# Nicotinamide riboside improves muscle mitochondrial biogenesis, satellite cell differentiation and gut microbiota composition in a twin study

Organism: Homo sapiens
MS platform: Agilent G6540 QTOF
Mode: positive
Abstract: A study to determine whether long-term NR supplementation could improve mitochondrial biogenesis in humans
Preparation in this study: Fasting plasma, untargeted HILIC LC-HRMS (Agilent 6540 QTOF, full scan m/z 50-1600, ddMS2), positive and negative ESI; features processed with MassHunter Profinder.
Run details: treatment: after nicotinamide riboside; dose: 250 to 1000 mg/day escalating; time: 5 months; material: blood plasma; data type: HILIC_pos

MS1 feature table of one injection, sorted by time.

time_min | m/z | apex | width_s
8.71 | 483.411 | 3.9e2 | 5
8.72 | 358.366 | 4.6e2 | 13
8.72 | 157.170 | 4.1e2 | 6
8.73 | 570.456 | 8.9e2 | 13
8.73 | 237.234 | 4.8e2 | 4
8.74 | 422.328 | 3.9e2 | 10
8.75 | 614.482 | 7.7e2 | 18
8.75 | 199.142 | 5.2e2 | 8
8.75 | 308.293 | 4.3e2 | 11
8.75 | 584.473 | 3.9e2 | 25
8.77 | 537.535 | 1.1e3 | 13
8.77 | 143.117 | 6.3e2 | 4
8.77 | 325.203 | 4.9e2 | 7
8.77 | 272.234 | 4.3e2 | 7
8.78 | 145.985 | 6.5e2 | 6
8.78 | 162.126 | 6.1e2 | 5
8.78 | 364.339 | 4.4e2 | 11
8.78 | 322.283 | 4.4e2 | 12
8.78 | 924.009 | 4.0e2 | 12
8.78 | 128.081 | 3.9e2 | 10
8.79 | 182.137 | 3.9e2 | 5
8.80 | 251.185 | 4.9e2 | 7
8.80 | 212.146 | 4.5e2 | 9
8.80 | 123.055 | 3.8e2 | 16
8.81 | 273.253 | 5.2e2 | 18
8.82 | 203.064 | 4.1e2 | 13
8.82 | 483.406 | 3.9e2 | 13
8.84 | 377.328 | 4.7e2 | 19
8.84 | 195.185 | 4.5e2 | 10
8.84 | 151.036 | 4.5e2 | 6
8.85 | 208.169 | 3.8e2 | 9
8.86 | 312.363 | 1.2e3 | 29
8.86 | 112.039 | 4.4e2 | 16
8.87 | 350.324 | 6.8e2 | 6
8.89 | 229.200 | 5.2e2 | 24
8.89 | 203.062 | 5.1e2 | 4
8.89 | 146.074 | 3.8e2 | 7
8.90 | 227.174 | 6.7e2 | 7
8.90 | 143.117 | 6.6e2 | 17
8.90 | 199.133 | 6.4e2 | 4
8.90 | 133.076 | 4.2e2 | 7
8.90 | 527.433 | 4.1e2 | 4
8.91 | 358.368 | 4.7e2 | 10
8.92 | 212.142 | 8.4e2 | 2
8.92 | 181.169 | 4.2e2 | 13
8.92 | 211.086 | 3.8e2 | 18
8.93 | 103.049 | 7.4e2 | 2
8.93 | 239.081 | 5.6e2 | 5
8.93 | 316.322 | 4.3e2 | 16
8.94 | 266.221 | 4.0e2 | 9
8.95 | 380.336 | 9.1e2 | 5
8.95 | 395.164 | 4.0e2 | 4
8.96 | 350.326 | 7.4e2 | 15
8.96 | 165.112 | 7.3e2 | 19
8.96 | 214.918 | 6.4e2 | 9
8.96 | 211.002 | 4.6e2 | 35
8.97 | 255.945 | 5.6e2 | 10
8.98 | 225.132 | 6.0e2 | 12
8.98 | 199.137 | 5.3e2 | 6
8.98 | 226.180 | 5.0e2 | 10
8.98 | 210.159 | 4.3e2 | 6
8.98 | 658.511 | 4.0e2 | 7
8.98 | 239.083 | 3.9e2 | 2
8.99 | 226.159 | 6.2e2 | 34
8.99 | 556.445 | 5.3e2 | 6
8.99 | 325.201 | 3.9e2 | 7
8.99 | 272.233 | 3.9e2 | 8
9.01 | 369.382 | 4.5e2 | 31
9.02 | 271.916 | 6.9e2 | 3
9.02 | 336.323 | 6.5e2 | 20
9.02 | 322.285 | 5.5e2 | 4
9.02 | 600.467 | 3.8e2 | 18
9.03 | 428.337 | 6.1e2 | 20
9.04 | 178.121 | 4.7e2 | 2
9.04 | 177.958 | 4.6e2 | 16
9.04 | 419.316 | 4.0e2 | 11
9.05 | 584.478 | 4.7e2 | 7
9.05 | 924.018 | 3.7e2 | 4
9.06 | 109.076 | 1.1e3 | 12
9.06 | 227.175 | 8.7e2 | 7
9.09 | 129.102 | 6.1e2 | 20
9.09 | 325.201 | 4.3e2 | 13
9.10 | 203.064 | 4.2e2 | 10
9.11 | 384.345 | 1.1e3 | 6
9.11 | 527.433 | 3.7e2 | 9
9.12 | 452.394 | 8.1e2 | 24
9.12 | 556.441 | 5.8e2 | 9
9.12 | 152.947 | 4.2e2 | 11
9.13 | 218.983 | 7.3e2 | 5
9.13 | 271.916 | 6.3e2 | 4
9.13 | 137.070 | 6.2e2 | 13
9.13 | 565.564 | 4.5e2 | 26
9.14 | 393.290 | 4.8e2 | 30
9.15 | 468.386 | 8.8e2 | 7
9.15 | 237.231 | 4.0e2 | 7
9.16 | 145.075 | 4.9e2 | 20
9.16 | 675.676 | 4.7e2 | 9
9.16 | 422.326 | 3.8e2 | 5
9.17 | 708.508 | 5.3e2 | 25
9.17 | 129.102 | 5.2e2 | 6
